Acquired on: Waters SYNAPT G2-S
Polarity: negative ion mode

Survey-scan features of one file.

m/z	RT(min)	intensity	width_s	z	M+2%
391.271	10.60	1.6e3	16	-	-
363.220	10.60	8.7e2	20	-	-
474.133	10.60	7.1e2	12	-	-
271.227	10.60	6.7e2	8	-	-
622.407	10.60	6.6e2	16	-	-
735.290	10.60	5.2e2	13	-	-
600.433	10.60	5.0e2	9	-	-
609.256	10.60	4.9e2	27	-	-
625.426	10.60	4.7e2	21	-	-
473.230	10.60	4.6e2	25	-	-
317.215	10.60	4.4e2	23	-	-
295.227	10.62	3.8e3	4	-	-
532.339	10.62	3.3e3	5	1	-
297.243	10.62	2.9e3	7	1	-
550.313	10.62	2.1e3	5	-	-
445.132	10.62	1.2e3	26	-	-
794.495	10.62	9.6e2	6	-	-
660.350	10.62	7.0e2	8	-	-
742.282	10.62	7.0e2	5	-	-
474.096	10.62	5.0e2	12	-	-
803.489	10.62	4.6e2	25	-	-
696.350	10.62	4.5e2	21	-	-
321.210	10.65	3.3e3	22	1	-
786.489	10.65	2.6e3	12	-	-
417.216	10.65	2.0e3	22	-	-
641.193	10.65	1.4e3	36	-	-
269.212	10.65	9.9e2	10	-	-
474.323	10.65	7.2e2	11	-	-
474.143	10.65	7.2e2	34	-	-
618.338	10.65	5.3e2	11	-	-
307.222	10.66	3.5e3	16	-	-
562.313	10.66	3.1e3	6	1	-
578.345	10.66	2.3e3	8	1	-
395.247	10.66	2.1e3	18	1	-
613.199	10.66	1.8e3	32	-	-
474.155	10.66	6.0e2	28	-	-
683.340	10.66	4.5e2	9	-	-
460.296	10.66	4.3e2	11	-	-
814.560	10.68	2.5e3	5	1	-
982.626	10.68	2.1e3	4	-	-
710.294	10.68	8.3e2	4	-	-
474.236	10.68	7.5e2	20	-	-
374.206	10.68	6.9e2	28	-	-
863.543	10.68	5.2e2	21	1	-
546.316	10.68	4.6e2	9	-	-
674.367	10.68	4.4e2	6	-	-
442.295	10.70	3.9e3	4	-	-
299.258	10.70	3.7e3	4	-	-
308.215	10.70	1.6e3	25	-	-
787.493	10.70	1.3e3	12	-	-
694.427	10.70	7.9e2	4	-	-
559.262	10.70	7.4e2	18	-	-
633.420	10.70	7.3e2	24	-	-
482.293	10.70	5.6e2	5	-	-
406.141	10.70	5.0e2	31	-	-
537.318	10.70	4.3e2	25	-	-
409.306	10.71	2.8e3	3	-	-
360.254	10.71	2.4e3	3	-	-
652.381	10.71	9.1e2	9	1	-
614.201	10.71	7.6e2	32	-	-
650.401	10.71	6.6e2	5	-	-
590.345	10.71	5.8e2	11	-	-
650.438	10.71	4.9e2	20	-	-
363.174	10.71	4.3e2	13	-	-
625.333	10.71	4.0e2	8	-	-
612.350	10.73	2.3e3	5	-	-
650.365	10.73	1.8e3	6	1	-
383.221	10.73	1.6e3	3	-	-
543.168	10.73	1.5e3	6	-	-
439.272	10.73	1.5e3	18	1	-
801.485	10.73	1.5e3	16	-	-
225.186	10.73	9.9e2	7	-	-
324.254	10.73	8.0e2	5	-	-
483.296	10.73	7.7e2	15	-	-
474.126	10.73	6.9e2	19	-	-
333.246	10.73	5.3e2	50	-	-
492.309	10.75	2.8e3	4	-	-
511.302	10.75	2.2e3	22	1	-
606.340	10.75	1.0e3	7	-	-
474.244	10.75	8.2e2	8	-	-
580.323	10.75	6.9e2	9	-	-
788.500	10.75	4.8e2	14	-	-
168.990	10.75	4.7e2	55	-	-
657.277	10.75	4.0e2	7	-	-
627.349	10.77	2.4e3	31	-	-
405.140	10.77	1.2e3	32	-	-
862.539	10.77	1.0e3	14	-	-
706.464	10.77	7.5e2	9	-	-
972.562	10.77	5.2e2	24	-	-
543.274	10.77	4.6e2	16	-	-
482.304	10.77	4.6e2	12	-	-
576.330	10.78	2.2e3	5	-	-
474.317	10.78	9.4e2	19	-	-
473.252	10.78	9.1e2	11	-	-
676.417	10.78	8.5e2	5	-	-
630.377	10.78	6.6e2	4	-	-
474.212	10.78	6.4e2	24	-	-
832.532	10.78	6.2e2	16	-	-
508.356	10.78	3.9e2	13	-	-
552.329	10.80	1.4e3	5	-	-
668.381	10.80	1.2e3	8	-	-
949.567	10.80	1.0e3	9	1	-
713.350	10.80	8.8e2	18	-	-
622.370	10.80	8.6e2	6	-	-
710.350	10.80	8.2e2	6	-	-
556.300	10.80	8.1e2	5	-	-
474.224	10.80	8.0e2	15	-	-
1139.629	10.80	7.2e2	5	-	-
571.212	10.80	5.9e2	12	-	-
723.462	10.80	5.1e2	17	-	-
647.452	10.80	4.5e2	8	-	-
759.487	10.80	4.3e2	10	-	-
636.347	10.80	4.3e2	10	-	-
732.478	10.80	4.0e2	7	-	-
620.319	10.83	2.7e3	21	-	-
255.233	10.83	1.8e3	8	-	-
574.311	10.83	1.7e3	7	1	-
782.278	10.83	1.6e3	6	-	-
648.387	10.83	1.5e3	5	-	-
580.362	10.83	1.2e3	8	-	-
562.312	10.83	8.2e2	6	-	-
483.301	10.83	7.9e2	16	-	-
621.314	10.83	6.1e2	10	-	-
520.338	10.83	4.3e2	6	-	-
667.386	10.85	1.3e3	19	-	-
664.381	10.85	1.3e3	7	1	-
779.501	10.85	8.2e2	27	-	-
900.543	10.85	7.6e2	8	-	-
474.183	10.85	5.8e2	35	-	-
474.347	10.85	5.7e2	22	-	-
199.851	10.85	5.2e2	38	-	-
924.561	10.85	5.1e2	8	-	-
734.472	10.85	4.7e2	12	-	-
297.243	10.86	3.5e3	4	1	-
295.227	10.86	3.5e3	7	-	-
307.222	10.86	3.2e3	19	-	-
361.202	10.86	1.6e3	6	-	-
722.457	10.86	1.3e3	16	-	-
718.427	10.86	7.3e2	11	-	-
527.324	10.86	7.0e2	13	-	-
474.132	10.86	6.6e2	8	-	-
473.339	10.86	5.3e2	31	-	-
457.287	10.86	4.7e2	20	-	-
397.332	10.86	4.5e2	13	-	-
723.369	10.86	4.0e2	26	-	-
620.226	10.88	2.5e3	4	-	-
808.509	10.88	1.7e3	3	-	-
976.578	10.88	1.3e3	4	-	-
578.238	10.88	1.1e3	3	-	-
474.336	10.88	1.0e3	19	-	-
604.360	10.88	7.6e2	8	-	-
471.276	10.88	6.9e2	27	-	-
596.322	10.88	4.8e2	13	-	-
854.510	10.88	4.0e2	16	-	-
538.315	10.88	3.9e2	38	-	-
489.259	10.90	1.5e3	7	1	-
662.438	10.90	1.4e3	12	1	-
485.327	10.90	1.0e3	4	-	-
868.578	10.90	5.5e2	13	-	-
474.170	10.90	5.1e2	7	-	-
619.288	10.90	4.6e2	13	-	-
205.160	10.90	4.2e2	9	-	-
678.399	10.90	4.2e2	12	-	-
889.562	10.90	4.1e2	5	-	-
525.301	10.91	4.0e3	19	-	-
700.382	10.91	7.8e2	3	-	-
624.223	10.91	7.6e2	19	-	-
605.221	10.91	6.8e2	12	-	-
534.293	10.91	6.5e2	25	-	-
473.240	10.91	6.3e2	8	-	-
621.399	10.93	2.2e3	4	-	-
267.116	10.93	1.2e3	38	-	-
758.475	10.93	7.8e2	22	1	-
367.230	10.93	6.7e2	19	-	-
634.332	10.93	6.4e2	14	-	-
739.401	10.93	4.6e2	19	-	-
676.381	10.93	4.3e2	6	-	-
712.275	10.95	2.8e3	5	1	-
668.378	10.95	2.0e3	7	1	-
602.342	10.95	1.4e3	8	-	-
508.304	10.95	7.7e2	20	-	-
888.557	10.95	6.9e2	14	-	-
734.477	10.95	5.8e2	9	1	-
565.228	10.95	5.1e2	25	-	-
303.232	10.95	4.6e2	8	-	-
852.470	10.95	4.6e2	6	-	-
787.499	10.95	4.5e2	8	-	-
281.248	10.97	4.3e3	5	-	-
365.211	10.97	2.2e3	3	-	-
632.355	10.97	2.1e3	5	1	-
533.290	10.97	1.6e3	22	-	-
629.455	10.97	5.4e2	17	-	-
621.432	10.97	4.3e2	10	-	-
828.577	10.98	2.5e3	5	1	-
988.664	10.98	1.5e3	5	-	-
558.330	10.98	9.9e2	6	-	-
826.558	10.98	8.8e2	9	1	-
660.421	10.98	5.4e2	5	-	-
491.319	10.98	4.7e2	37	-	-
479.282	10.98	4.4e2	21	-	-
